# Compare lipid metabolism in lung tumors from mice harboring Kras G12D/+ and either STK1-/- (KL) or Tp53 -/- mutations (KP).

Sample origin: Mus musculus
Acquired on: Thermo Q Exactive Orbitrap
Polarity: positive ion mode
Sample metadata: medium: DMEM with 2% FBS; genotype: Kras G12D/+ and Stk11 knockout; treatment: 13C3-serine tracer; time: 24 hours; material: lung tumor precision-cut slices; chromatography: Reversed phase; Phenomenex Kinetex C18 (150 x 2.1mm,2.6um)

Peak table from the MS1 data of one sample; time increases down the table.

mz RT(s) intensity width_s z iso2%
986.912 914 8.6e5 31 - -
650.609 914 8.6e5 6 - -
1416.991 914 6.5e5 12 - -
694.598 914 2.1e6 8 1 -
659.597 914 2.0e6 6 1 -
957.859 915 2.5e6 29 - -
674.608 915 1.6e6 15 1 -
851.753 915 1.5e6 16 1 -
865.764 915 9.5e5 18 1 -
776.582 915 7.5e5 6 1 -
835.722 915 6.6e5 8 - -
928.780 915 6.2e5 9 - -
983.883 916 1.7e6 34 - -
959.865 916 9.5e5 20 - -
856.679 916 6.0e5 8 1 -
870.736 917 6.8e6 13 - -
985.890 917 1.7e6 32 - -
874.691 917 7.4e5 15 - -
880.715 917 6.4e5 6 - -
647.558 918 1.7e6 7 1 -
1007.874 918 8.9e5 27 1 -
987.917 918 8.0e5 20 - -
890.762 918 6.3e5 28 - -
875.692 918 6.3e5 13 - -
950.719 919 3.2e6 12 1 20
947.709 919 1.8e6 11 1 30
958.861 919 1.5e6 27 - -
647.458 919 1.3e6 7 - -
981.865 919 1.2e6 21 - -
871.680 919 7.0e5 13 - -
1417.994 919 5.9e5 15 - -
966.695 919 8.9e5 12 1 -
963.683 919 6.8e5 13 - -
625.576 919 6.2e5 9 - -
955.848 921 3.0e6 40 - -
922.725 921 1.3e6 9 - -
894.692 921 4.6e6 11 1 -
698.642 921 1.6e6 7 1 -
609.582 921 1.5e6 7 - -
591.571 921 1.0e6 8 - -
786.414 922 1.2e6 6 1 -
954.849 922 4.1e6 28 - -
605.548 922 3.5e6 6 1 -
661.537 922 1.4e6 6 1 -
790.694 922 9.2e5 9 1 -
907.750 922 8.1e5 15 1 -
956.851 923 1.1e6 16 - -
838.785 923 6.7e5 24 - -
847.678 923 2.0e6 21 1 26
748.696 923 1.8e6 29 1 -
909.788 923 8.4e5 33 1 -
866.664 923 8.2e5 24 - -
863.652 923 6.2e5 25 - -
624.592 924 1.6e6 7 1 -
932.808 924 7.6e5 20 - -
851.692 924 1.3e6 22 1 -
858.718 925 7.8e5 14 1 -
676.624 926 5.8e6 7 1 10
659.596 926 1.9e6 8 - -
681.578 926 1.1e6 5 1 -
1331.312 927 1.0e6 5 1 -
713.715 927 8.4e5 8 - -
826.749 927 2.9e6 25 - -
1530.376 927 7.0e5 7 - -
674.642 928 6.7e6 7 - -
660.600 928 1.0e6 7 - -
906.786 928 9.5e5 16 - -
1478.343 928 7.6e5 8 1 96
1326.294 928 7.6e5 5 - -
1304.312 928 7.4e5 5 - -
711.708 928 6.7e5 8 - -
676.648 928 7.9e6 7 1 8
675.645 928 6.2e6 7 - -
636.656 928 3.9e6 11 1 -
1306.320 928 2.4e6 5 1 88
1328.302 928 2.3e6 5 1 81
1444.010 928 1.5e6 9 1 -
1305.317 928 1.4e6 5 - -
1327.298 928 1.2e6 5 - -
692.623 928 7.3e5 7 - -
1448.965 928 6.8e5 10 - -
829.760 929 3.9e6 25 - -
761.569 929 1.2e6 6 1 -
573.488 929 9.4e5 11 1 -
897.694 929 4.7e6 27 - -
946.727 929 2.6e6 11 - -
899.762 929 2.4e6 16 - -
668.618 929 2.3e6 11 - -
1425.980 929 1.5e6 10 1 52
660.665 929 6.6e5 8 1 -
712.711 929 6.4e5 7 - -
1443.007 930 1.8e6 9 - -
904.780 930 1.4e6 15 - -
913.668 930 1.4e6 27 - -
1447.962 930 7.0e5 12 - -
1529.371 930 6.1e5 8 - -
1477.340 930 6.0e5 9 - -
831.766 930 2.8e6 24 - -
712.587 930 2.3e6 7 1 15
905.783 930 1.6e6 14 - -
916.678 930 1.6e6 25 1 -
828.694 930 1.2e6 18 - -
827.753 931 4.1e6 25 1 -
947.730 931 1.5e6 11 - -
696.686 931 1.3e6 7 1 -
900.704 932 5.0e6 28 1 -
825.746 932 4.0e6 24 - -
898.698 932 2.9e6 28 - -
901.768 932 2.4e6 16 1 104
633.582 932 1.9e6 12 1 -
900.765 932 1.7e6 14 - -
833.773 932 1.6e6 25 - -
669.621 932 1.0e6 12 - -
834.717 932 9.5e5 27 - -
907.791 932 9.2e5 14 1 -
840.656 932 6.5e5 23 - -
628.587 932 6.1e5 6 - -
783.718 932 2.2e6 22 1 -
550.482 932 6.6e5 17 - -
914.671 933 9.5e5 15 - -
860.732 933 1.0e6 9 - -
908.733 933 7.2e5 7 1 -
678.676 934 5.2e6 6 - -
855.726 934 1.0e6 12 - -
680.682 934 6.9e6 6 1 10
679.679 934 4.7e6 7 - -
592.574 934 1.3e6 7 - -
694.670 934 6.3e5 8 1 -
626.608 935 5.2e6 8 1 -
609.582 935 3.1e6 8 1 -
952.833 935 2.1e6 30 - -
687.553 935 1.6e6 6 1 -
836.735 935 8.3e5 9 1 -
728.583 935 7.9e5 6 1 -
1054.297 935 3.3e6 6 1 90
854.723 935 1.7e6 13 - -
591.571 936 2.7e6 8 - -
857.732 936 2.3e6 12 1 -
927.723 936 1.4e6 11 1 -
631.563 936 8.9e5 9 - -
851.744 936 6.8e5 8 - -
742.634 936 6.8e5 7 1 -
780.707 937 1.6e6 25 - -
924.774 937 1.2e6 13 - -
686.642 937 9.1e5 6 1 -
835.780 937 5.9e5 21 - -
646.650 937 6.2e6 6 1 14
827.692 937 2.6e6 25 - -
953.836 937 1.4e6 24 - -
956.847 937 1.4e6 31 - -
824.682 938 2.2e6 25 - -
992.900 938 7.5e5 28 - -
826.688 939 5.4e6 24 - -
932.846 939 5.2e6 23 1 -
830.763 939 2.5e6 24 - -
728.634 939 1.7e6 6 1 -
832.770 939 1.6e6 23 - -
934.789 939 1.0e6 19 - -
674.608 939 6.8e5 6 1 -
942.695 939 6.2e5 8 1 -
922.728 939 5.6e6 10 1 19
842.664 939 1.5e6 24 1 -
622.649 939 1.1e6 7 1 -
752.719 940 1.7e6 28 1 -
695.638 940 1.5e6 10 - -
781.711 940 9.6e5 23 1 -
834.776 940 8.3e5 21 - -
931.843 940 7.8e6 24 - -
823.679 940 3.5e6 25 - -
700.624 940 1.4e6 7 1 -
1024.736 940 1.4e6 10 1 29
838.749 940 1.1e6 14 - -
839.653 940 8.9e5 23 - -
933.788 941 1.4e6 21 - -
1021.726 941 1.2e6 11 1 29
825.684 941 8.6e5 23 - -
694.634 941 3.0e6 10 - -
782.629 941 1.9e6 9 - -
688.587 941 1.7e6 7 1 -
768.650 942 1.8e6 7 1 -
934.852 942 7.7e5 21 1 46
737.567 942 7.1e5 5 1 -
751.716 942 4.8e6 27 - -
755.668 942 9.2e5 25 1 -
849.741 942 8.1e5 8 - -
979.843 943 1.1e6 24 1 -
783.633 943 1.0e6 7 1 -
855.766 943 9.0e5 14 - -
900.732 943 9.0e5 9 - -
544.509 943 8.6e5 7 - -
570.545 943 6.1e5 7 1 -
852.757 944 9.8e5 12 - -
527.482 944 6.6e5 7 - -
862.749 945 1.1e6 15 - -
602.623 945 6.4e5 7 - -
898.726 945 6.2e6 13 1 -
1469.023 945 2.6e6 9 1 51
1452.999 945 2.0e6 8 1 19
599.503 945 1.8e6 9 1 -
853.760 945 1.3e6 12 - -
851.753 945 1.0e6 15 - -
812.734 945 1.0e6 8 1 -
863.754 945 1.0e6 28 - -
602.523 945 6.2e5 10 - -
977.836 946 1.8e6 25 1 -
937.770 946 9.7e5 33 - -
866.663 946 7.2e5 12 1 -
857.772 946 6.7e5 9 - -
814.671 946 3.0e6 7 1 17
860.710 946 6.3e5 10 - -
850.688 947 2.5e6 14 - -
1451.996 947 2.0e6 9 - -
1473.978 947 1.4e6 9 1 53
854.763 947 8.0e5 12 - -
601.519 947 1.7e6 9 - -
718.634 948 7.0e5 6 1 -
714.573 948 6.4e5 7 - -
976.833 949 2.5e6 23 - -
936.765 949 9.3e5 16 - -
830.700 949 9.3e5 13 - -
713.569 949 1.4e6 8 - -
714.603 950 4.8e6 7 1 14
670.598 950 1.3e6 10 1 -
810.718 952 9.4e5 11 - -
652.624 952 6.6e5 19 - -
886.822 952 2.6e6 23 1 25
824.655 953 4.6e6 8 1 16
860.734 953 1.0e6 13 1 -
840.820 953 7.6e5 29 - -
676.624 953 7.0e5 7 1 -
886.750 953 6.8e5 16 - -
758.629 953 4.4e6 8 1 -
950.719 953 3.5e6 23 1 19
889.832 953 1.5e6 20 1 45
744.650 953 1.4e6 7 1 -
865.769 953 1.1e6 15 - -
886.726 953 1.1e6 12 - -
966.694 953 1.0e6 20 1 -
931.774 953 7.8e5 27 - -
947.709 954 2.7e6 21 1 29
899.704 954 1.3e6 37 - -
963.683 954 9.4e5 20 1 -
839.817 955 1.4e6 26 - -
770.629 955 5.9e5 16 1 -
814.688 956 1.3e6 2 - -
537.524 956 1.1e6 38 - -
966.754 956 8.5e5 11 - -
934.822 956 8.3e5 20 - -
839.753 957 7.3e5 13 1 -
836.806 957 4.8e6 29 1 -
887.729 958 6.3e5 11 - -
1005.865 959 7.4e5 45 - -
832.714 959 6.3e5 16 - -
874.759 960 4.9e6 15 1 39
877.769 960 3.0e6 13 - -
864.766 960 1.8e6 15 - -
893.682 960 1.1e6 14 - -
725.605 960 6.2e5 6 - -
720.650 960 4.4e6 9 1 12
879.775 960 2.4e6 14 1 72
913.769 960 1.7e6 15 1 -
912.766 960 1.6e6 15 - -
794.666 960 6.3e5 7 - -
685.613 961 1.2e6 9 1 -
875.700 961 1.2e6 18 - -
660.614 961 8.7e5 188 - -
808.645 961 6.9e5 8 1 -
876.704 961 7.8e6 15 1 -
878.772 961 1.9e6 12 - -
793.613 961 7.4e5 7 1 -
734.629 962 4.1e6 9 1 14
563.540 962 1.3e6 37 - -
892.679 962 1.8e6 15 - -
889.668 962 1.5e6 16 - -
667.679 963 2.2e6 7 - -
728.634 963 1.5e6 6 1 -
878.711 963 1.4e6 14 - -
873.694 963 5.1e6 18 1 -
666.676 963 2.5e6 7 - -
668.682 963 2.3e6 7 1 -
862.823 963 8.3e5 30 - -
954.754 963 7.4e5 11 1 -
690.603 964 8.6e5 7 1 -
699.595 964 3.2e6 7 1 -
890.672 964 1.0e6 15 - -
957.764 965 1.2e6 11 1 -
1002.848 965 6.7e5 24 - -
727.566 966 6.8e6 7 1 15
833.734 966 2.9e6 13 1 22
830.723 966 2.6e6 13 1 19
696.613 966 1.2e6 10 1 -
837.737 966 9.4e5 12 - -
909.788 966 7.6e5 15 - -
959.825 966 1.8e6 18 1 25
749.547 966 1.3e6 7 1 -
994.329 966 6.2e5 7 1 83
863.826 966 6.0e5 26 - -
910.748 967 7.9e5 7 1 -
1004.864 968 9.3e5 31 - -
889.769 968 1.5e6 21 - -
911.825 969 3.6e6 32 - -
1042.786 969 1.4e6 10 1 43
575.503 969 1.3e6 37 - -
984.876 969 1.2e6 20 - -
912.799 969 1.0e6 19 - -
951.775 969 8.2e5 27 - -
1014.703 969 7.6e5 25 - -
906.841 969 3.0e6 19 - -
958.822 969 2.4e6 19 - -
836.734 969 1.7e6 12 - -
884.752 969 1.3e6 26 - -
1045.796 969 8.5e5 12 1 41
812.733 970 6.9e5 10 - -
942.694 970 1.6e6 37 - -
913.832 971 2.5e6 27 1 -
883.748 971 2.4e6 26 - -
1002.741 971 1.7e6 14 - -
853.728 971 7.1e5 13 1 -
888.765 971 1.8e6 14 - -
906.847 972 3.1e6 17 - -
1016.709 972 2.1e6 13 1 24
1025.790 972 8.3e5 11 1 -
1000.735 972 6.8e6 13 1 -
923.709 972 5.6e6 35 1 27
997.726 972 4.1e6 20 1 30
943.698 972 9.6e5 31 - -
963.785 972 9.2e5 34 - -
858.730 972 7.3e5 18 1 -
704.581 972 6.2e5 9 1 -
1013.699 973 1.4e6 15 - -
1037.802 973 9.1e5 10 - -
700.657 974 1.7e6 8 1 -
939.683 974 1.5e6 31 - -
553.498 975 3.1e6 7 - -
880.738 975 2.1e6 25 1 -
622.649 975 1.8e6 7 1 -
999.792 975 8.9e5 13 - -
570.524 976 7.3e6 7 1 -
951.723 976 3.1e6 12 - -
1445.022 976 6.5e5 17 - -
575.479 976 6.2e5 7 - -
1051.913 977 1.8e6 19 1 -
940.687 977 1.2e6 33 - -
554.501 977 1.1e6 7 - -
716.618 977 7.5e5 8 1 -
960.776 977 6.2e5 31 - -
851.699 977 1.5e6 12 - -
950.719 978 4.7e6 14 - -
947.710 978 2.9e6 10 1 30
966.694 978 1.3e6 14 1 -
952.726 978 1.0e6 15 - -
912.867 978 6.1e5 12 1 -
853.768 978 4.6e6 15 1 -
987.786 978 6.4e5 12 - -
852.704 979 7.1e6 21 1 20
859.793 979 3.7e6 20 - -
712.602 979 2.2e6 22 1 17
868.681 979 1.9e6 20 1 -
864.766 979 1.7e6 7 1 20
518.369 979 8.3e5 59 - -
886.764 979 5.9e5 18 - -
912.829 980 1.3e6 29 - -
963.684 980 7.5e5 8 - -
891.779 980 6.8e5 29 - -
849.694 980 6.7e6 18 1 -
858.790 980 5.5e6 22 - -
910.821 980 5.3e6 30 - -
855.775 980 4.5e6 14 1 68
808.730 980 1.1e6 14 - -
746.665 980 9.3e5 11 1 -
861.797 980 8.8e5 16 - -
547.472 980 7.6e5 14 1 -
812.744 980 6.1e5 9 - -
722.629 982 8.2e5 17 - -
874.758 982 1.6e6 9 - -
611.597 982 6.2e5 8 - -
809.733 983 7.2e6 13 1 18
902.817 983 5.5e6 54 1 -
806.723 983 5.3e6 17 1 -
780.748 983 3.8e6 12 - -
783.757 983 3.8e6 12 - -
875.729 983 3.0e6 13 1 -
865.668 983 1.7e6 16 1 -
838.750 983 1.7e6 5 1 -
589.516 983 1.6e6 7 1 -
860.794 983 1.4e6 15 - -
523.472 983 1.0e6 7 1 -
867.811 983 7.7e5 18 - -
799.812 983 6.1e5 12 - -
777.737 983 5.5e6 13 1 -
788.774 983 1.5e6 13 - -
793.791 983 1.3e6 12 1 76
526.482 984 7.2e5 10 - -
774.666 984 6.1e5 10 - -
874.725 984 5.3e6 15 - -
781.751 984 4.6e6 13 1 -
785.764 984 2.9e6 11 1 83
784.761 984 2.3e6 12 - -
776.673 984 1.8e6 11 1 -
824.733 984 1.2e6 7 - -
